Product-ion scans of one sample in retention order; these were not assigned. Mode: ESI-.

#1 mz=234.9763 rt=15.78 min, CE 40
[
59.0140 : 1000
207.9540 : 49
]

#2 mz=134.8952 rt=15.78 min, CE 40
[
134.8950 : 1000
99.9260 : 57
120.9771 : 20
60.9620 : 8
]

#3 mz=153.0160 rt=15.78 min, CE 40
[
133.0096 : 1000
153.0163 : 194
134.0086 : 65
]

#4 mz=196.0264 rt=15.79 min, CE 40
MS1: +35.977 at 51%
[
132.0133 : 1000
133.0092 : 998
176.0206 : 865
178.0171 : 292
118.1370 : 264
63.0468 : 239
]

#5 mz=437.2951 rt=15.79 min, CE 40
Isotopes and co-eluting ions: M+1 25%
[
437.2949 : 1000
96.9604 : 549
302.3071 : 402
302.2625 : 222
152.9962 : 170
230.7558 : 114
176.9354 : 110
88.9081 : 104
]

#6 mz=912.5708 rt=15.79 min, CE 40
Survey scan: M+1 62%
[
302.3004 : 1000
303.2332 : 555
78.9593 : 489
608.3666 : 232
642.6261 : 222
152.9963 : 221
369.9898 : 202
]

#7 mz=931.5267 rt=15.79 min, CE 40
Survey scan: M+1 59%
[
931.5174 : 1000
302.2792 : 871
78.9593 : 815
152.9964 : 446
115.9214 : 335
241.0121 : 325
820.2318 : 319
]

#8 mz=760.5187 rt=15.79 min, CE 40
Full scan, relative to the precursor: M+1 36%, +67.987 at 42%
[
255.2340 : 1000
78.9592 : 896
152.9966 : 552
302.2760 : 482
195.8741 : 324
80.8784 : 264
]

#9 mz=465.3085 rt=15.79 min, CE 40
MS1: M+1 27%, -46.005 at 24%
[
59.0139 : 1000
114.1826 : 274
157.8507 : 251
157.6588 : 232
63.2155 : 198
]

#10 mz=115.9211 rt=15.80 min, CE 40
[
115.9210 : 1000
99.9261 : 392
]

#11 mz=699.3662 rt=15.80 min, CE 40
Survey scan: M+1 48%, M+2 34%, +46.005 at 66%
[
699.3667 : 1000
639.3928 : 191
455.1407 : 185
395.1758 : 158
78.9591 : 138
398.8097 : 90
91.9071 : 77
59.9073 : 72
]

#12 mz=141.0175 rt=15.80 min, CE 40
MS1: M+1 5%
[
59.0140 : 1000
119.6896 : 234
91.6464 : 184
]

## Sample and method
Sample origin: Mus musculus
Instrument: Thermo Q Exactive HF hybrid Orbitrap
Preparation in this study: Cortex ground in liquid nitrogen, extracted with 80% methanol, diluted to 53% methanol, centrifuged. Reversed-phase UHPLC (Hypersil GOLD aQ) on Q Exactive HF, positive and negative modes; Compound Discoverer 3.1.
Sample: strain: FVB129 (wild-type control for FMR1); genotype: wild type; material: anterior cingulate cortex; chromatography: Reversed phase; Thermo Hypersil GOLD aQ (100 x 2.1mm,1.9um); treatment: WT
Title: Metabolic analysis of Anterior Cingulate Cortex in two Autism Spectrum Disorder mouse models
